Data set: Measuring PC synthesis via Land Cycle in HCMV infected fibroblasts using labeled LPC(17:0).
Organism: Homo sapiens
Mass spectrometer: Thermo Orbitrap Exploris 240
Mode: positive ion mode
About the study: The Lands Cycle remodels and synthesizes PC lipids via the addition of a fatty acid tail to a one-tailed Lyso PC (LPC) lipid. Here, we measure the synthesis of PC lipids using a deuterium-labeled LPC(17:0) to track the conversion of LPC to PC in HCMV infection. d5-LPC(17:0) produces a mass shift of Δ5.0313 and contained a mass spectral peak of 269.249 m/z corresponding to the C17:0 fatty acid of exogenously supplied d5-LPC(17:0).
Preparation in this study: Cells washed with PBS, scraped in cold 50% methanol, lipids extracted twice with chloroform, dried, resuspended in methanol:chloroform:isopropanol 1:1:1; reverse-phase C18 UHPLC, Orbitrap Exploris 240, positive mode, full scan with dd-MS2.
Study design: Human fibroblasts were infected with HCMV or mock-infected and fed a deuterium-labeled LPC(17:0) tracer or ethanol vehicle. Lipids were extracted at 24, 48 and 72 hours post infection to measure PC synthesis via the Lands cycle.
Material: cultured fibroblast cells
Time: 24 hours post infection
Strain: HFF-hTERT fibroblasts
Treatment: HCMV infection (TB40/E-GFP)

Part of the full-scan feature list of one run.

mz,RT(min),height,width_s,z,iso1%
511.2828,5.43,8.9e4,5,-,-
593.4420,5.43,7.2e4,5,2,58
369.3516,5.43,6.4e4,3,-,-
328.3209,5.44,2.8e5,5,1,20
571.4286,5.44,7.2e4,6,2,71
433.3522,5.44,6.4e4,5,-,-
415.3418,5.46,3.4e5,5,1,25
398.3629,5.46,2.9e5,43,1,24
450.3790,5.46,1.3e5,5,1,27
481.3307,5.46,7.8e4,6,-,-
635.4889,5.46,7.4e4,5,2,50
298.3103,5.46,6.8e4,7,-,-
534.4726,5.46,6.1e4,5,1,32
441.3385,5.46,5.7e4,5,-,-
296.2947,5.47,7.6e4,5,-,-
361.3313,5.47,6.9e4,6,-,-
465.4414,5.47,6.2e4,4,-,-
549.4157,5.47,6.0e4,7,2,64
372.3472,5.48,6.8e4,16,-,-
487.4469,5.50,3.1e5,5,1,28
337.2712,5.50,7.7e4,4,-,-
417.3363,5.50,6.8e4,7,-,-
317.3049,5.51,2.7e5,6,1,20
664.5096,5.51,7.1e4,7,2,94
537.1915,5.51,5.6e4,4,-,-
360.3279,5.51,5.5e4,4,-,-
397.2922,5.52,2.1e5,7,1,37
476.4309,5.52,1.1e5,5,-,-
392.3370,5.52,5.7e4,7,-,-
530.4204,5.54,1.3e5,8,1,34
662.4997,5.54,1.0e5,9,1,40
306.2766,5.55,6.6e5,5,1,25
567.5821,5.55,2.4e5,5,1,41
441.2983,5.55,8.2e4,24,-,-
431.1691,5.57,1.1e5,6,-,-
469.2196,5.57,5.6e4,9,-,-
295.1943,5.58,7.9e4,5,-,-
706.5011,5.58,5.9e4,7,-,-
368.3886,5.59,3.1e5,4,1,33
408.3810,5.59,1.5e5,3,-,-
355.2519,5.59,1.1e5,9,-,-
427.1726,5.59,7.8e4,9,-,-
343.3205,5.61,5.2e5,5,1,16
429.3187,5.61,1.7e5,6,-,-
653.5019,5.61,1.6e5,4,-,-
719.5778,5.61,1.3e5,4,-,-
517.2720,5.61,1.0e5,5,-,-
517.2895,5.61,1.0e5,6,-,-
504.4427,5.61,8.9e4,6,-,-
722.5510,5.61,8.8e4,5,-,-
692.4853,5.61,8.7e4,11,-,-
311.1794,5.61,7.6e4,8,-,-
702.3993,5.61,6.1e4,11,-,-
406.2974,5.62,6.8e5,6,1,23
443.2678,5.62,5.8e5,6,1,25
764.6046,5.62,4.6e5,4,-,-
791.5969,5.62,4.2e5,4,1,35
469.3114,5.62,4.0e5,6,1,37
384.3156,5.62,3.7e5,5,-,-
449.2847,5.62,3.6e5,6,-,-
424.3079,5.62,3.6e5,4,1,36
707.5972,5.62,3.2e5,4,1,68
783.6113,5.62,3.1e5,4,1,61
327.3257,5.62,2.9e5,4,-,-
428.2794,5.62,2.8e5,7,-,-
726.6402,5.62,2.6e5,3,-,-
809.6076,5.62,2.5e5,4,1,64
664.5844,5.62,2.4e5,7,1,29
768.5761,5.62,2.4e5,4,-,-
786.6419,5.62,2.3e5,3,-,-
468.3147,5.62,2.3e5,5,-,-
299.2942,5.62,2.2e5,7,-,-
465.2498,5.62,2.2e5,6,-,-
723.6100,5.62,1.9e5,3,-,-
725.6080,5.62,1.9e5,3,-,-
495.3078,5.62,1.9e5,6,-,-
805.6131,5.62,1.6e5,3,-,-
427.2904,5.62,1.5e5,5,-,-
790.6009,5.62,1.4e5,5,-,-
833.2395,5.62,1.4e5,10,1,66
642.6024,5.62,1.3e5,5,-,-
810.7336,5.62,1.2e5,3,1,70
797.7200,5.62,1.2e5,4,-,-
688.4983,5.62,1.1e5,7,-,-
458.4201,5.62,1.1e5,2,-,-
213.1848,5.62,1.1e5,4,-,-
420.3489,5.62,1.0e5,6,-,-
424.2173,5.62,9.7e4,6,-,-
420.3128,5.62,8.4e4,5,-,-
228.9661,5.62,8.2e4,7,-,-
279.0932,5.62,7.4e4,9,-,-
853.7286,5.62,6.2e4,4,-,-
714.6221,5.63,6.5e5,4,1,37
773.5864,5.63,6.4e5,4,1,41
450.3044,5.63,6.3e5,6,1,34
769.6461,5.63,6.0e5,3,1,51
249.2576,5.63,5.5e5,4,1,19
1108.9310,5.63,5.3e5,2,1,44
767.6346,5.63,4.8e5,4,-,-
421.3095,5.63,4.8e5,6,1,26
446.3455,5.63,4.4e5,5,1,24
801.5751,5.63,4.2e5,4,1,54
768.6319,5.63,3.9e5,4,1,42
449.3407,5.63,3.8e5,6,1,30
763.5647,5.63,3.3e5,5,1,59
772.5905,5.63,3.2e5,4,-,-
811.7166,5.63,3.1e5,3,-,-
415.3577,5.63,3.0e5,4,-,-
441.3381,5.63,2.7e5,2,-,-
824.7125,5.63,2.5e5,4,1,69
423.2676,5.63,2.5e5,6,-,-
443.3889,5.63,2.4e5,5,-,-
399.3276,5.63,2.3e5,4,-,-
445.3489,5.63,2.3e5,6,-,-
798.6980,5.63,2.1e5,4,-,-
511.2553,5.63,2.1e5,5,-,-
473.2825,5.63,1.9e5,7,-,-
466.2750,5.63,1.9e5,7,-,-
528.4790,5.63,1.8e5,5,-,-
384.3277,5.63,1.7e5,4,-,-
485.4358,5.63,1.7e5,5,-,-
813.5795,5.63,1.7e5,3,-,-
679.5854,5.63,1.6e5,3,-,-
1080.9184,5.63,1.6e5,2,-,-
419.2619,5.63,1.5e5,7,-,-
728.6378,5.63,1.4e5,5,-,-
467.3514,5.63,1.4e5,6,-,-
465.3160,5.63,1.3e5,6,-,-
502.4463,5.63,1.3e5,4,-,-
713.6261,5.63,1.3e5,4,-,-
808.6118,5.63,1.2e5,5,-,-
367.3358,5.63,1.1e5,7,-,-
693.6131,5.63,1.1e5,9,-,-
345.3362,5.63,1.1e5,5,-,-
484.4166,5.63,1.1e5,7,-,-
418.3890,5.63,1.1e5,5,-,-
520.3629,5.63,1.1e5,7,-,-
439.3199,5.63,1.1e5,4,-,-
449.3078,5.63,1.0e5,5,-,-
449.2724,5.63,1.0e5,5,-,-
472.4162,5.63,1.0e5,5,-,-
446.4200,5.63,1.0e5,5,-,-
823.7169,5.63,1.0e5,3,-,-
516.2930,5.63,1.0e5,5,-,-
537.1914,5.63,9.5e4,4,-,-
428.3226,5.63,9.1e4,7,-,-
380.3522,5.63,8.1e4,26,-,-
492.4255,5.63,7.8e4,11,-,-
383.2830,5.63,7.8e4,4,-,-
718.5008,5.63,6.5e4,11,-,-
798.7162,5.65,3.2e5,5,1,47
310.3103,5.65,3.2e5,6,-,-
494.3113,5.65,2.0e5,6,-,-
500.4478,5.65,1.7e5,6,-,-
311.2943,5.65,1.2e5,5,-,-
440.3580,5.65,8.3e4,12,-,-
816.6395,5.65,7.1e4,7,-,-
751.5712,5.65,6.3e4,5,-,-
628.5507,5.65,5.8e4,9,-,-
483.3467,5.66,1.3e5,30,-,-
702.2128,5.66,1.2e5,10,1,59
221.1172,5.66,9.2e4,3,-,-
363.2529,5.66,9.2e4,20,-,-
445.2495,5.66,8.4e4,6,-,-
437.3237,5.66,6.3e4,11,-,-
677.5819,5.68,9.2e4,10,-,-
825.6763,5.69,4.0e5,6,1,47
368.4251,5.69,6.1e4,7,-,-
306.2766,5.70,3.2e5,8,1,18
299.0616,5.70,5.6e4,20,-,-
407.2767,5.72,1.9e5,4,1,18
486.4152,5.72,1.4e5,4,1,41
342.3365,5.72,1.1e5,6,-,-
331.3206,5.73,2.9e5,5,1,25
385.2949,5.73,2.2e5,4,-,-
411.3078,5.73,8.4e4,6,-,-
743.5790,5.73,7.4e4,4,-,-
436.3426,5.73,7.1e4,16,-,-
379.2991,5.73,5.6e4,3,-,-
883.7179,5.74,4.1e5,5,1,42
394.3469,5.74,1.7e5,8,-,-
441.3549,5.74,1.3e5,4,1,27
616.4625,5.74,1.2e5,14,-,-
395.3500,5.74,8.5e4,6,-,-
484.3842,5.74,8.2e4,16,-,-
423.3233,5.76,5.7e5,5,1,36
813.5995,5.76,6.8e4,4,1,70
502.4618,5.76,6.4e4,4,-,-
372.2566,5.76,6.2e4,9,-,-
422.3968,5.77,1.1e5,4,-,-
382.4044,5.79,1.7e5,5,-,-
480.4410,5.79,8.5e4,4,-,-
494.3605,5.79,5.6e4,4,-,-
209.1171,5.80,2.9e5,42,-,-
941.7599,5.80,2.0e5,4,1,53
336.3260,5.80,9.7e4,12,-,-
240.2685,5.81,4.1e5,11,1,19
278.2453,5.81,1.2e5,99,-,-
383.3156,5.81,1.1e5,4,-,-
674.5044,5.81,9.9e4,8,1,44
299.2732,5.81,6.4e4,10,-,-
423.3081,5.81,6.3e4,3,-,-
496.4127,5.83,1.0e5,9,-,-
412.3188,5.83,7.4e4,7,-,-
395.3132,5.83,6.9e4,4,-,-
417.2741,5.84,2.6e5,9,1,27
540.5348,5.84,6.0e4,11,-,-
807.5501,5.87,1.3e5,8,1,52
999.8017,5.87,8.6e4,5,1,94
1169.7141,5.88,1.7e5,3,1,76
326.3415,5.88,8.9e4,4,-,-
465.3549,5.88,6.4e4,10,-,-
422.3263,5.88,5.9e4,7,-,-
798.5868,5.89,5.4e5,3,1,47
464.3733,5.89,4.5e5,5,1,31
435.3216,5.89,4.0e5,5,1,28
490.3890,5.89,3.8e5,5,1,35
429.2400,5.89,3.7e5,8,1,25
266.2841,5.89,2.3e5,14,1,24
261.1484,5.89,1.7e5,5,-,-
1191.6950,5.89,7.8e4,4,-,-
537.1913,5.89,7.6e4,3,-,-
737.6243,5.89,6.2e4,5,-,-
481.2534,5.89,5.7e4,7,-,-
472.4359,5.91,6.7e5,4,1,39
259.1902,5.91,2.6e5,4,-,-
833.5655,5.91,9.1e4,7,1,68
388.3423,5.91,9.0e4,2,-,-
819.5583,5.91,8.0e4,4,-,-
430.3890,5.91,7.7e4,5,-,-
783.5736,5.91,7.0e4,4,-,-
552.4834,5.91,6.2e4,6,-,-
537.1652,5.91,6.2e4,4,-,-
402.3577,5.91,5.5e4,8,-,-
401.3413,5.92,3.6e5,4,1,36
393.2975,5.92,3.6e5,5,1,36
476.3945,5.92,1.4e5,7,1,28
458.4203,5.92,1.4e5,4,-,-
757.5943,5.92,1.4e5,3,1,44
1356.7998,5.92,1.3e5,3,1,54
777.2318,5.92,1.1e5,6,1,61
423.3233,5.92,1.0e5,4,-,-
536.1652,5.92,1.0e5,19,-,-
425.3236,5.92,1.0e5,5,-,-
814.6027,5.92,9.8e4,5,1,62
1378.7814,5.92,8.4e4,3,1,81
345.3362,5.94,3.8e5,4,1,25
804.7065,5.94,2.0e5,3,1,63
443.2897,5.94,1.7e5,7,1,32
383.3308,5.94,1.2e5,6,1,39
438.3343,5.94,1.2e5,7,-,-
458.4374,5.94,7.0e4,4,-,-
502.4620,5.94,6.8e4,3,-,-
522.4281,5.94,6.5e4,9,-,-
396.4200,5.95,6.3e5,5,1,31
436.4123,5.95,4.6e5,4,1,30
571.3966,5.95,2.3e5,4,1,41
776.2315,5.95,1.3e5,7,-,-
795.6658,5.95,1.2e5,6,1,60
369.3516,5.95,8.9e4,3,-,-
566.4412,5.95,8.2e4,3,-,-
1197.6836,5.96,2.0e5,4,1,53
288.9219,5.96,7.2e4,21,-,-
1201.6976,5.96,6.2e4,3,1,95
474.3788,5.98,7.1e4,21,-,-
853.7072,6.00,2.4e5,4,1,54
386.2724,6.00,8.3e4,9,-,-
762.5635,6.00,5.6e4,8,-,-
387.3470,6.02,3.1e5,4,-,-
884.5421,6.02,2.3e5,5,1,49
967.6315,6.02,1.6e5,5,1,65
962.6763,6.02,1.4e5,6,1,80
889.4975,6.02,1.1e5,6,1,70
393.3340,6.02,7.2e4,3,-,-
404.3735,6.02,5.8e4,3,-,-
409.3288,6.03,6.1e5,4,1,27
369.3363,6.03,3.1e5,4,1,20
439.4622,6.05,3.9e5,6,1,32
321.3151,6.05,3.3e5,6,1,28
675.6757,6.05,2.3e5,4,1,53
254.2842,6.05,1.2e5,12,-,-
459.2004,6.05,1.1e5,5,1,25
383.2833,6.05,1.1e5,6,-,-
431.2897,6.05,9.8e4,8,-,-
391.2132,6.05,9.6e4,5,-,-
405.2999,6.05,9.0e4,11,1,26
323.2255,6.05,9.0e4,5,-,-
593.5978,6.05,8.2e4,6,-,-
329.2428,6.05,7.1e4,4,-,-
911.4793,6.05,6.1e4,5,-,-
911.7489,6.06,2.3e5,5,1,52
303.3046,6.06,1.3e5,5,-,-
1156.7387,6.06,8.4e4,3,-,-
590.4332,6.06,7.8e4,15,-,-
878.7792,6.06,6.5e4,7,-,-
489.3128,6.07,3.5e5,17,1,34
523.2994,6.07,8.7e4,6,-,-
748.5480,6.07,6.2e4,14,-,-
824.5428,6.07,5.8e4,5,1,59
579.4018,6.09,5.0e5,5,1,37
541.4460,6.09,2.1e5,5,1,35
385.3465,6.09,1.7e5,4,1,23
585.4836,6.09,1.7e5,5,1,35
425.3390,6.09,1.4e5,5,-,-
953.7039,6.09,1.4e5,7,1,69
367.3763,6.09,1.2e5,16,-,-
631.4153,6.09,1.2e5,6,1,39
792.5741,6.09,8.7e4,5,1,50
497.3815,6.09,8.1e4,66,-,-
426.3423,6.09,8.0e4,6,-,-
367.3359,6.09,7.6e4,5,-,-
425.3625,6.10,4.5e5,7,1,26
1167.7352,6.10,3.5e5,4,1,75
1189.7169,6.10,2.6e5,3,1,55
640.5506,6.10,2.0e5,7,1,44
546.4879,6.10,8.1e4,17,1,43
931.7177,6.10,6.5e4,3,-,-
648.4055,6.10,5.8e4,6,-,-
776.5795,6.11,1.7e5,9,1,44
969.7908,6.11,1.2e5,5,1,47
338.2842,6.11,7.1e4,25,-,-
673.5275,6.11,6.4e4,7,-,-
1022.6607,6.11,6.0e4,5,1,98
428.4461,6.13,2.3e5,5,1,34
812.5424,6.13,1.5e5,6,1,49
817.4977,6.13,7.6e4,6,-,-
399.2635,6.13,6.6e4,4,-,-
769.4981,6.13,5.9e4,7,-,-
719.5690,6.14,1.2e5,6,1,37
366.3730,6.16,4.2e5,16,-,-
371.1012,6.16,1.3e5,6,1,33
355.0699,6.16,9.1e4,13,1,28
934.6387,6.17,2.0e5,5,1,59
1227.7571,6.18,3.5e5,4,1,81
1244.7841,6.18,1.0e5,4,1,65
1249.7393,6.20,2.8e5,4,1,72
1169.7508,6.20,2.4e5,4,1,51
1191.7328,6.20,1.8e5,4,1,56
774.5637,6.20,9.0e4,19,-,-
532.4360,6.20,6.3e4,7,1,49
520.4360,6.21,6.5e5,16,1,32
850.2498,6.21,1.4e5,5,-,-
851.2501,6.21,1.3e5,4,1,49
679.5978,6.21,1.0e5,7,1,46
385.2737,6.21,1.0e5,9,1,18
803.5213,6.21,6.8e4,8,1,57
933.4823,6.21,6.6e4,4,-,-
843.5135,6.22,5.6e5,5,1,51
441.2975,6.22,5.0e5,16,1,27
341.2685,6.22,2.5e5,15,1,22
865.4954,6.22,2.4e5,5,1,49
821.5317,6.22,2.1e5,5,1,41
506.4203,6.22,1.6e5,20,1,31
445.3055,6.22,1.2e5,7,-,-
544.4572,6.24,8.7e4,14,-,-
790.5588,6.24,8.4e4,11,1,52
478.4100,6.24,6.9e4,10,-,-
795.5143,6.24,5.7e4,10,1,53
1040.6716,6.25,2.1e5,4,1,48
1181.7509,6.25,1.8e5,3,1,63
1062.6534,6.25,1.1e5,4,1,54
357.2999,6.25,6.6e4,4,-,-
1203.7331,6.26,1.2e5,4,1,70
507.3655,6.28,3.7e5,15,-,-
783.5140,6.28,9.3e4,7,1,54
440.3503,6.28,5.9e4,9,-,-
503.4136,6.29,2.8e5,14,-,-
826.5585,6.29,2.5e5,4,1,42
717.5536,6.29,8.2e4,8,1,45
778.5587,6.29,6.9e4,7,-,-
809.5320,6.29,6.8e4,4,1,74
581.4539,6.29,5.7e4,7,-,-
831.5139,6.31,1.8e5,5,1,53
840.5740,6.31,1.0e5,10,1,51
864.5739,6.31,9.0e4,7,1,73
853.4951,6.31,7.5e4,4,1,58
442.4618,6.32,2.3e5,5,1,30
268.2998,6.32,1.4e5,16,-,-
504.4259,6.32,9.7e4,6,1,31
888.5581,6.32,8.9e4,6,1,56
893.5136,6.32,8.8e4,4,1,41
869.5294,6.32,8.1e4,6,1,53
881.5139,6.33,1.4e5,4,1,36
508.3689,6.33,1.3e5,14,-,-
599.5033,6.33,9.8e4,4,1,38
859.5320,6.33,6.7e4,4,-,-
876.5583,6.35,1.5e5,4,1,57
1090.6664,6.35,1.5e5,4,1,58
1006.6653,6.35,1.3e5,3,1,51
1072.6558,6.35,9.4e4,4,1,82
1114.6469,6.35,7.4e4,3,-,-
1041.7025,6.35,7.3e4,3,-,-
1104.6174,6.35,7.0e4,3,-,-
771.5139,6.36,2.0e5,5,1,52
1241.7726,6.36,1.2e5,4,1,80
1263.7550,6.36,1.2e5,4,1,71
766.5586,6.36,1.1e5,4,1,43
1183.7664,6.36,1.0e5,3,1,59
749.5322,6.36,9.1e4,6,1,56
793.4958,6.36,8.8e4,4,1,48
